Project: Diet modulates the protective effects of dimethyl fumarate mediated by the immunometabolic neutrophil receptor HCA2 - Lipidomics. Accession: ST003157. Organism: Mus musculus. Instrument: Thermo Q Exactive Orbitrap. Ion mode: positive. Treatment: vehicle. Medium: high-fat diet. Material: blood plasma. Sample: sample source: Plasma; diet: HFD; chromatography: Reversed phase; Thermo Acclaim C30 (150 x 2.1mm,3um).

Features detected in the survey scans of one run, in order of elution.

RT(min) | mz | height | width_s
1.18 | 914.5457 | 1.2e7 | 8
1.20 | 795.9679 | 1.3e7 | 4
1.20 | 730.4299 | 1.2e7 | 8
1.20 | 584.3514 | 1.1e7 | 16
1.20 | 871.0216 | 9.6e6 | 20
1.20 | 1150.6687 | 8.8e6 | 17
1.20 | 892.5320 | 8.4e6 | 12
1.20 | 562.3375 | 7.8e6 | 8
1.20 | 915.0477 | 6.1e6 | 13
1.20 | 1106.6418 | 5.8e6 | 17
1.20 | 868.5032 | 5.7e6 | 17
1.20 | 1062.6167 | 5.7e6 | 8
1.20 | 536.6565 | 5.5e6 | 16
1.20 | 1194.6950 | 5.2e6 | 23
1.20 | 1238.7212 | 4.4e6 | 18
1.23 | 558.6582 | 1.3e7 | 8
1.23 | 705.3814 | 1.1e7 | 14
1.23 | 727.3946 | 1.0e7 | 14
1.23 | 850.9828 | 8.3e6 | 16
1.23 | 481.2571 | 8.3e6 | 13
1.23 | 437.2312 | 8.1e6 | 9
1.23 | 836.9576 | 7.7e6 | 13
1.23 | 895.0089 | 7.6e6 | 8
1.23 | 569.3090 | 7.1e6 | 9
1.23 | 588.3432 | 6.4e6 | 5
1.23 | 743.4286 | 6.4e6 | 16
1.23 | 912.5286 | 5.8e6 | 17
1.23 | 754.4192 | 5.0e6 | 21
1.23 | 617.3596 | 4.8e6 | 5
1.23 | 578.6582 | 4.3e6 | 9
1.25 | 1567.8289 | 1.2e7 | 9
1.25 | 682.8669 | 1.1e7 | 14
1.25 | 957.4859 | 1.1e7 | 13
1.25 | 872.9958 | 1.1e7 | 11
1.25 | 1595.8802 | 9.1e6 | 12
1.25 | 993.5255 | 8.7e6 | 9
1.25 | 858.9705 | 8.4e6 | 14
1.25 | 525.2833 | 8.3e6 | 11
1.25 | 630.8539 | 8.1e6 | 9
1.25 | 902.9946 | 8.0e6 | 6
1.25 | 543.9838 | 7.5e6 | 12
1.25 | 573.3334 | 6.8e6 | 12
1.25 | 740.3924 | 5.3e6 | 14
1.25 | 541.2570 | 4.5e6 | 12
1.25 | 937.0605 | 3.6e6 | 21
1.25 | 824.4779 | 3.5e6 | 20
1.27 | 971.5126 | 1.3e7 | 13
1.27 | 941.5126 | 1.1e7 | 12
1.27 | 671.3185 | 1.1e7 | 8
1.27 | 935.4724 | 1.1e7 | 10
1.27 | 963.5256 | 1.0e7 | 8
1.27 | 1611.8562 | 1.0e7 | 10
1.27 | 1127.5705 | 9.8e6 | 11
1.27 | 608.8417 | 9.0e6 | 14
1.27 | 619.3058 | 8.9e6 | 13
1.27 | 829.4345 | 8.8e6 | 10
1.27 | 985.5376 | 8.8e6 | 8
1.27 | 660.8542 | 8.2e6 | 12
1.27 | 873.4564 | 8.2e6 | 8
1.27 | 1639.9054 | 7.9e6 | 12
1.27 | 589.3066 | 7.8e6 | 9
1.27 | 697.3547 | 7.6e6 | 14
1.27 | 785.4074 | 7.0e6 | 10
1.27 | 1655.8802 | 6.7e6 | 13
1.27 | 1067.5693 | 5.6e6 | 14
1.27 | 961.5112 | 5.1e6 | 8
1.27 | 613.3350 | 4.2e6 | 13
1.27 | 1005.5352 | 3.9e6 | 9
1.27 | 609.3037 | 3.7e6 | 9
1.27 | 1684.9342 | 3.6e6 | 7
1.32 | 1171.5963 | 1.3e7 | 10
1.32 | 1111.5965 | 1.1e7 | 12
1.32 | 793.9349 | 9.4e6 | 12
1.32 | 845.4063 | 7.4e6 | 8
1.32 | 851.4832 | 7.1e6 | 16
1.32 | 638.8414 | 6.9e6 | 12
1.32 | 653.3293 | 6.8e6 | 10
1.32 | 741.3822 | 6.5e6 | 9
1.32 | 801.3806 | 6.4e6 | 8
1.32 | 881.4850 | 5.4e6 | 12
1.32 | 1083.5460 | 5.3e6 | 13
1.32 | 705.8829 | 4.2e6 | 12
1.32 | 917.4843 | 4.1e6 | 10
1.32 | 1021.5097 | 3.6e6 | 9
1.32 | 939.0350 | 3.3e6 | 12
1.32 | 762.4064 | 3.3e6 | 14
1.36 | 1282.7486 | 2.4e6 | 10
1.40 | 441.2429 | 3.1e6 | 8
1.44 | 513.1600 | 2.6e6 | 9
1.44 | 730.4326 | 2.3e6 | 9
1.49 | 331.0422 | 2.8e6 | 11
1.49 | 293.0956 | 2.0e6 | 13
1.49 | 471.1846 | 1.3e6 | 9
1.54 | 504.1683 | 5.1e6 | 10
1.54 | 443.2374 | 4.0e6 | 16
1.54 | 842.5333 | 1.7e6 | 13
1.54 | 779.3326 | 1.6e6 | 10
1.54 | 495.1486 | 1.5e6 | 10
1.54 | 369.2608 | 1.2e6 | 10
1.54 | 798.5079 | 1.2e6 | 13
